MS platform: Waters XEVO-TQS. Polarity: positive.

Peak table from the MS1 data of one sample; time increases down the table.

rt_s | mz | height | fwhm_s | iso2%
53 | 445.501 | 1.2e7 | 8 | -
53 | 445.821 | 1.2e7 | 12 | -
53 | 357.289 | 1.2e7 | 5 | -
53 | 341.925 | 1.0e7 | 6 | -
53 | 341.605 | 9.7e6 | 4 | -
53 | 341.797 | 9.1e6 | 6 | -
54 | 358.377 | 3.2e7 | 18 | -
54 | 357.097 | 2.8e7 | 15 | -
54 | 799.087 | 2.5e7 | 21 | -
54 | 356.393 | 2.4e7 | 16 | -
54 | 798.767 | 2.2e7 | 23 | -
54 | 799.279 | 2.1e7 | 20 | -
54 | 447.485 | 2.0e7 | 12 | -
54 | 799.983 | 1.9e7 | 20 | -
54 | 799.407 | 1.9e7 | 21 | -
54 | 447.677 | 1.9e7 | 13 | -
54 | 799.535 | 1.8e7 | 18 | -
54 | 798.511 | 1.8e7 | 17 | -
54 | 799.663 | 1.8e7 | 19 | -
54 | 800.239 | 1.8e7 | 14 | -
54 | 800.879 | 1.6e7 | 16 | -
54 | 447.933 | 1.6e7 | 12 | -
54 | 800.175 | 1.6e7 | 17 | -
54 | 800.303 | 1.6e7 | 13 | -
54 | 800.623 | 1.6e7 | 16 | -
54 | 801.007 | 1.6e7 | 16 | -
54 | 449.789 | 1.5e7 | 11 | -
54 | 447.229 | 1.4e7 | 12 | -
54 | 449.981 | 1.4e7 | 5 | -
54 | 801.263 | 1.4e7 | 15 | -
54 | 359.274 | 1.3e7 | 10 | -
54 | 801.327 | 1.3e7 | 13 | -
54 | 445.885 | 1.3e7 | 10 | -
54 | 445.757 | 1.2e7 | 11 | -
54 | 445.565 | 1.2e7 | 8 | -
54 | 341.861 | 1.2e7 | 5 | -
54 | 445.437 | 1.2e7 | 6 | -
54 | 801.583 | 1.1e7 | 11 | -
55 | 798.831 | 2.3e7 | 21 | -
55 | 799.727 | 2.1e7 | 19 | -
55 | 799.215 | 2.0e7 | 21 | -
55 | 799.919 | 2.0e7 | 18 | -
55 | 800.047 | 2.0e7 | 16 | -
55 | 798.575 | 1.9e7 | 20 | -
55 | 447.613 | 1.9e7 | 16 | -
55 | 800.111 | 1.8e7 | 19 | -
55 | 799.599 | 1.7e7 | 21 | -
55 | 800.687 | 1.6e7 | 15 | -
55 | 800.559 | 1.6e7 | 14 | -
55 | 800.815 | 1.5e7 | 14 | -
55 | 800.751 | 1.5e7 | 13 | -
55 | 834.866 | 1.4e7 | 10 | -
55 | 798.447 | 1.4e7 | 16 | -
55 | 449.405 | 1.3e7 | 12 | -
55 | 445.372 | 1.1e7 | 8 | -
55 | 801.391 | 1.1e7 | 12 | -
55 | 801.775 | 1.1e7 | 10 | -
55 | 801.711 | 9.8e6 | 10 | -
56 | 798.703 | 2.2e7 | 21 | -
56 | 799.023 | 2.2e7 | 20 | -
56 | 798.895 | 2.0e7 | 21 | -
56 | 800.943 | 1.6e7 | 19 | -
56 | 801.135 | 1.6e7 | 14 | -
56 | 801.071 | 1.5e7 | 14 | -
56 | 800.367 | 1.5e7 | 14 | -
56 | 834.610 | 1.5e7 | 10 | -
56 | 536.589 | 1.3e7 | 10 | -
56 | 536.525 | 1.2e7 | 10 | -
56 | 801.903 | 9.2e6 | 13 | -
57 | 798.639 | 2.1e7 | 22 | -
57 | 834.290 | 1.9e7 | 19 | -
57 | 834.546 | 1.8e7 | 15 | -
57 | 834.354 | 1.7e7 | 17 | -
57 | 834.418 | 1.6e7 | 17 | -
57 | 834.674 | 1.5e7 | 8 | -
57 | 751.018 | 1.5e7 | 18 | -
57 | 415.350 | 1.5e7 | 18 | -
57 | 760.811 | 1.4e7 | 21 | -
57 | 834.930 | 1.3e7 | 13 | -
57 | 536.845 | 1.3e7 | 8 | -
57 | 835.122 | 1.2e7 | 8 | -
57 | 536.781 | 1.2e7 | 10 | -
57 | 835.186 | 1.1e7 | 6 | -
58 | 799.151 | 2.0e7 | 22 | -
58 | 750.826 | 1.9e7 | 16 | -
58 | 799.471 | 1.8e7 | 20 | -
58 | 760.939 | 1.6e7 | 24 | -
58 | 760.619 | 1.5e7 | 53 | -
58 | 834.802 | 1.5e7 | 11 | -
58 | 750.762 | 1.5e7 | 15 | -
58 | 761.003 | 1.5e7 | 32 | -
58 | 536.397 | 1.5e7 | 16 | -
58 | 834.994 | 1.4e7 | 11 | -
58 | 751.210 | 1.4e7 | 13 | -
58 | 750.634 | 1.4e7 | 14 | -
58 | 834.738 | 1.4e7 | 13 | -
58 | 536.653 | 1.3e7 | 12 | -
58 | 751.146 | 1.3e7 | 15 | -
58 | 761.195 | 1.3e7 | 23 | -
58 | 835.058 | 1.3e7 | 13 | -
58 | 536.717 | 1.2e7 | 10 | -
58 | 750.570 | 1.2e7 | 13 | -
58 | 751.274 | 1.2e7 | 13 | -
58 | 798.383 | 1.2e7 | 13 | -
59 | 799.343 | 2.0e7 | 21 | -
59 | 536.205 | 1.7e7 | 77 | -
59 | 834.482 | 1.6e7 | 21 | -
59 | 751.082 | 1.5e7 | 14 | -
59 | 800.495 | 1.5e7 | 15 | -
59 | 750.954 | 1.4e7 | 20 | -
59 | 831.346 | 1.4e7 | 13 | -
59 | 503.175 | 1.1e7 | 4 | -
59 | 751.338 | 1.1e7 | 11 | -
60 | 536.013 | 1.7e7 | 96 | -
60 | 370.924 | 1.5e7 | 15 | -
61 | 371.244 | 1.9e7 | 15 | -
61 | 536.077 | 1.8e7 | 97 | -
61 | 261.136 | 1.7e7 | 6 | -
61 | 371.372 | 1.5e7 | 6 | -
61 | 536.461 | 1.5e7 | 23 | -
61 | 686.819 | 1.5e7 | 6 | -
61 | 686.883 | 1.3e7 | 11 | -
61 | 370.796 | 1.3e7 | 10 | -
62 | 145.003 | 2.0e7 | 47 | -
62 | 611.033 | 2.0e7 | 114 | -
62 | 261.200 | 1.9e7 | 5 | -
62 | 611.929 | 1.9e7 | 103 | -
62 | 611.801 | 1.8e7 | 94 | -
62 | 260.944 | 1.7e7 | 6 | -
62 | 261.072 | 1.7e7 | 6 | -
62 | 261.008 | 1.6e7 | 6 | -
62 | 260.880 | 1.6e7 | 5 | -
62 | 260.752 | 1.6e7 | 4 | -
62 | 261.264 | 1.6e7 | 5 | -
62 | 370.860 | 1.5e7 | 13 | -
62 | 686.947 | 1.5e7 | 11 | -
62 | 535.565 | 1.4e7 | 10 | -
62 | 687.075 | 1.3e7 | 6 | -
62 | 687.011 | 1.2e7 | 8 | -
64 | 145.195 | 1.9e7 | 26 | -
64 | 535.885 | 1.7e7 | 84 | -
64 | 611.289 | 1.7e7 | 68 | -
64 | 349.031 | 1.7e7 | 7 | -
64 | 304.796 | 1.6e7 | 5 | -
64 | 349.287 | 1.6e7 | 7 | -
64 | 349.223 | 1.6e7 | 7 | -
64 | 349.351 | 1.5e7 | 4 | -
64 | 686.691 | 1.4e7 | 10 | -
65 | 144.747 | 2.3e7 | 26 | -
65 | 144.875 | 2.0e7 | 41 | -
65 | 542.670 | 2.0e7 | 6 | -
65 | 371.116 | 1.9e7 | 41 | -
65 | 611.417 | 1.8e7 | 72 | -
65 | 371.180 | 1.7e7 | 18 | -
65 | 144.683 | 1.7e7 | 30 | -
65 | 686.563 | 1.6e7 | 14 | -
65 | 144.619 | 1.6e7 | 26 | -
65 | 686.627 | 1.4e7 | 17 | -
66 | 570.131 | 3.1e7 | 10 | -
66 | 516.746 | 2.8e7 | 11 | -
66 | 542.286 | 2.7e7 | 79 | -
66 | 542.414 | 2.7e7 | 24 | -
66 | 542.350 | 2.7e7 | 62 | -
66 | 542.222 | 2.6e7 | 13 | -
66 | 570.003 | 2.6e7 | 13 | -
66 | 542.478 | 2.6e7 | 37 | -
66 | 542.030 | 2.6e7 | 74 | -
66 | 610.393 | 2.6e7 | 92 | -
66 | 542.158 | 2.6e7 | 62 | -
66 | 457.663 | 2.5e7 | 7 | -
66 | 488.581 | 2.5e7 | 5 | -
66 | 569.939 | 2.4e7 | 29 | -
66 | 542.606 | 2.3e7 | 72 | -
66 | 542.542 | 2.3e7 | 81 | -
66 | 516.810 | 2.2e7 | 6 | -
66 | 541.966 | 2.1e7 | 83 | -
66 | 610.713 | 2.1e7 | 114 | -
66 | 144.939 | 2.0e7 | 57 | -
66 | 571.411 | 1.9e7 | 6 | -
66 | 541.902 | 1.9e7 | 44 | -
66 | 349.095 | 1.7e7 | 6 | -
66 | 570.963 | 1.6e7 | 7 | -
66 | 348.903 | 1.6e7 | 7 | -
66 | 349.159 | 1.6e7 | 8 | -
66 | 144.555 | 1.5e7 | 25 | -
67 | 516.682 | 3.6e7 | 10 | -
67 | 570.387 | 3.5e7 | 10 | -
67 | 570.515 | 3.5e7 | 11 | -
67 | 460.543 | 3.4e7 | 10 | -
67 | 460.480 | 3.4e7 | 11 | -
67 | 570.323 | 3.4e7 | 15 | -
67 | 460.608 | 3.4e7 | 8 | -
67 | 570.579 | 3.3e7 | 10 | -
67 | 609.945 | 3.2e7 | 111 | -
67 | 570.259 | 3.2e7 | 12 | -
67 | 570.067 | 3.1e7 | 18 | -
67 | 487.941 | 3.0e7 | 8 | -
67 | 570.707 | 3.0e7 | 10 | -
67 | 570.195 | 3.0e7 | 12 | -
67 | 488.005 | 3.0e7 | 8 | -
